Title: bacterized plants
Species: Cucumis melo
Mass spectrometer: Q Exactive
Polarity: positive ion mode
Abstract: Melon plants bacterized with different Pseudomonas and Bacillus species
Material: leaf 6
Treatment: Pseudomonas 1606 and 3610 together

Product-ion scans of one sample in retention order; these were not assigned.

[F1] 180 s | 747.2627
m/z;intensidade
179.055;0.315
244.153;0.060
285.120;0.072
327.131;0.078
345.143;0.691
361.076;0.058
500.179;0.250
526.136;0.086
558.160;0.227
576.167;0.075
590.186;0.322
639.237;0.068
683.234;0.613
715.259;1.000

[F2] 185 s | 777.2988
m/z;intensidade
338.063;0.068
497.157;0.052
512.181;0.158
515.169;0.117
528.175;0.052
530.191;1.000
556.169;0.430
562.217;0.264
588.196;0.307
620.220;0.068
713.243;0.168
717.422;0.057
745.272;0.301
777.292;0.085

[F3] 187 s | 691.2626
m/z;intensidade
136.076;0.167
172.039;0.245
204.066;1.000
243.113;0.122
259.108;0.140
271.108;0.114
285.123;0.150
301.118;0.154
319.129;0.137
325.121;0.230
335.123;0.223
339.098;0.305
357.146;0.594
623.217;0.141

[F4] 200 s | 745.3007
m/z;intensidade
95.857;0.034
148.037;0.053
179.055;1.000
180.063;0.116
220.252;0.037
248.065;0.069
248.089;0.814
322.182;0.033
364.139;0.137
372.130;0.047
374.067;0.037
405.166;0.073
551.171;0.035
745.305;0.171

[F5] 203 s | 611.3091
m/z;intensidade
245.063;0.219
277.178;0.496
289.053;0.435
345.241;0.272
363.253;0.210
481.240;0.080
507.296;0.086
525.304;0.209
531.293;0.086
549.303;0.491
567.237;0.087
567.314;1.000
575.284;0.277
593.294;0.807

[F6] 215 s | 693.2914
m/z;intensidade
150.091;0.134
172.039;0.085
204.066;0.476
300.110;0.120
309.123;0.091
318.121;0.154
335.101;0.109
339.134;0.436
355.129;0.159
367.129;0.627
472.187;0.128
476.219;0.086
504.213;1.000
536.240;0.249

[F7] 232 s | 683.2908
m/z;intensidade
169.047;0.034
185.115;0.105
213.110;0.210
329.157;0.088
347.168;0.103
465.210;0.308
479.227;0.153
480.233;0.338
535.287;0.494
579.279;0.390
614.742;0.030
639.301;0.646
665.379;0.035
683.290;1.000

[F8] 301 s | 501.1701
m/z;intensidade
178.980;0.057
184.930;0.065
185.876;0.046
202.941;0.250
240.957;0.464
258.967;0.178
262.884;0.048
331.135;0.192
333.151;1.000
410.076;0.049
427.132;0.093
501.171;0.671

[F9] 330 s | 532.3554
m/z;intensidade
263.047;0.263
319.110;0.464
375.173;1.000
431.235;0.452
487.298;0.297
532.355;0.222

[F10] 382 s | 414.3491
m/z;intensidade
95.085;0.040
122.073;0.038
150.068;0.210
151.076;1.000
152.084;0.083
164.083;0.035
165.092;0.021
189.091;0.041
191.107;0.292
205.123;0.034
414.350;0.859

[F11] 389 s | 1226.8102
m/z;intensidade
153.055;0.027
163.112;0.099
181.050;0.185
191.107;0.072
203.145;0.021
209.117;0.515
219.102;0.034
219.175;0.296
237.112;1.000
259.170;0.029
265.181;0.027
293.175;0.411
762.684;0.020
1041.585;0.022

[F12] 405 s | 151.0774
m/z;intensidade
95.086;0.178
109.076;0.068
123.081;0.245
151.075;1.000

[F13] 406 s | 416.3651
m/z;intensidade
122.073;0.029
123.081;0.027
150.068;0.250
151.076;1.000
152.083;0.099
163.076;0.020
164.083;0.056
177.091;0.033
191.107;0.288
416.365;0.775

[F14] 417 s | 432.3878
m/z;intensidade
121.065;0.017
136.088;0.037
137.093;0.017
164.083;0.289
165.091;0.623
166.095;0.649
167.097;0.227
178.095;0.014
205.122;0.048
206.126;0.070
207.129;0.035
432.388;1.000

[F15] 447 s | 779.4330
m/z;intensidade
81.070;0.071
95.086;0.039
107.086;0.034
113.000;0.028
119.086;0.033
134.982;0.032
137.060;0.042
175.149;0.031
303.271;0.027
331.263;0.156
349.199;0.034
387.291;0.087
635.430;0.029
667.453;1.000
